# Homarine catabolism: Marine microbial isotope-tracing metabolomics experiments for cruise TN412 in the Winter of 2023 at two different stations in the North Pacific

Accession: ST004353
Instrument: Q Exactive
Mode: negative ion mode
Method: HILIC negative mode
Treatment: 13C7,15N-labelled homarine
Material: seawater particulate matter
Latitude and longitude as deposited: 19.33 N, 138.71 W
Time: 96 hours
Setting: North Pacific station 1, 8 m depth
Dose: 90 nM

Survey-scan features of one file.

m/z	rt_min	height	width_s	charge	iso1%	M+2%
128.034	12.67	2.1e5	5	-	-	-
192.039	12.68	5.7e4	10	-	-	-
302.007	12.70	7.3e4	11	-	-	-
244.017	12.73	1.0e5	13	-	-	-
102.055	12.74	4.3e5	9	1	8	-
128.034	12.74	3.5e5	8	1	10	-
147.042	12.74	3.4e5	8	1	13	-
186.025	12.74	2.9e5	10	-	-	-
151.062	12.74	2.5e5	9	-	-	-
151.056	12.74	1.2e5	10	-	-	-
107.065	12.74	8.7e4	8	-	-	-
61.001	12.76	3.6e5	61	-	-	-
134.048	12.76	9.5e4	9	-	-	-
129.031	12.76	5.2e4	11	-	-	-
80.916	12.78	1.6e5	4	-	-	-
78.918	12.78	1.3e5	4	-	-	-
96.969	12.78	7.9e4	20	-	-	-
150.052	12.78	5.9e4	9	-	-	-
149.055	12.78	5.6e4	9	-	-	-
112.998	12.78	5.0e4	13	-	-	-
103.052	12.78	4.8e4	10	-	-	-
214.080	12.79	9.8e4	19	-	-	-
92.049	12.79	8.5e4	91	-	-	-
194.997	12.79	7.0e4	8	-	-	-
181.014	12.79	5.6e4	10	-	-	-
61.027	12.81	6.2e4	23	-	-	-
72.008	12.81	4.8e4	16	-	-	-
122.035	12.87	1.9e5	14	-	-	-
61.017	12.87	1.2e5	13	-	-	-
113.035	12.87	5.3e4	10	-	-	-
90.970	12.88	4.2e5	62	-	-	-
148.961	12.88	1.0e5	59	-	-	-
256.923	12.88	4.7e4	6	-	-	-
61.017	12.90	2.8e5	6	-	-	-
61.115	12.90	1.5e5	34	-	-	-
214.081	12.91	1.2e5	28	-	-	-
141.001	12.91	7.8e4	56	-	-	-
210.059	12.91	7.7e4	21	-	-	-
256.424	12.91	6.1e4	4	-	-	-
61.027	12.93	5.3e4	5	-	-	-
71.013	12.98	5.1e4	33	-	-	-
132.029	13.01	2.4e5	9	-	-	-
76.987	13.01	7.6e4	7	-	-	-
146.035	13.01	5.7e4	15	-	-	-
172.010	13.04	4.8e4	10	-	-	-
205.160	13.08	7.6e4	88	-	-	-
360.888	13.15	5.1e4	12	-	-	-
134.035	13.16	1.4e5	17	-	-	-
138.066	13.16	8.3e4	6	-	-	-
103.998	13.21	9.1e4	122	-	-	-
61.001	13.22	3.4e5	12	-	-	-
256.947	13.22	8.2e4	130	-	-	-
243.434	13.22	5.2e4	19	-	-	-
220.945	13.25	4.8e4	48	-	-	-
116.928	13.28	1.3e5	129	-	-	-
242.933	13.28	5.0e4	28	-	-	-
158.963	13.30	5.3e4	30	-	-	-
214.081	13.35	9.5e4	22	-	-	-
61.017	13.36	2.5e5	8	-	-	-
254.924	13.36	6.4e4	25	2	43	-
165.019	13.36	6.4e4	15	-	-	-
117.018	13.38	4.5e5	9	-	-	-
147.029	13.38	1.0e5	9	-	-	-
310.898	13.39	8.7e4	29	-	-	-
68.013	13.41	3.7e5	4	-	-	-
92.024	13.41	3.4e5	9	-	-	-
145.051	13.41	2.6e5	8	-	-	-
82.029	13.41	2.3e5	6	-	-	-
105.045	13.41	2.2e5	9	-	-	-
148.051	13.41	2.2e5	9	-	-	-
66.009	13.41	2.1e5	5	-	-	-
136.051	13.41	1.9e5	11	-	-	-
163.062	13.41	1.8e5	9	-	-	-
134.035	13.41	1.7e5	8	-	-	-
130.040	13.41	1.6e5	9	-	-	-
122.035	13.41	1.5e5	5	-	-	-
133.051	13.41	1.5e5	9	-	-	-
65.997	13.41	1.4e5	10	-	-	-
110.035	13.41	1.4e5	5	-	-	-
124.051	13.41	1.4e5	5	-	-	-
95.024	13.41	1.3e5	9	-	-	-
150.067	13.41	1.2e5	10	-	-	-
175.062	13.41	1.2e5	5	-	-	-
159.067	13.41	1.1e5	9	-	-	-
162.067	13.41	9.8e4	6	-	-	-
121.040	13.41	9.4e4	6	-	-	-
147.067	13.41	9.0e4	10	-	-	-
96.056	13.41	9.0e4	9	-	-	-
97.040	13.41	8.5e4	11	-	-	-
108.019	13.41	8.2e4	6	-	-	-
137.035	13.41	8.1e4	5	-	-	-
149.046	13.41	7.7e4	12	-	-	-
69.008	13.41	7.0e4	10	-	-	-
202.073	13.41	5.0e4	8	-	-	-
146.035	13.41	4.7e4	6	-	-	-
152.046	13.41	4.5e4	11	-	-	-
61.001	13.44	2.6e5	8	-	-	-
187.062	13.44	5.2e4	8	-	-	-
312.897	13.47	5.7e4	18	-	-	-
122.035	13.49	1.1e5	7	-	-	-
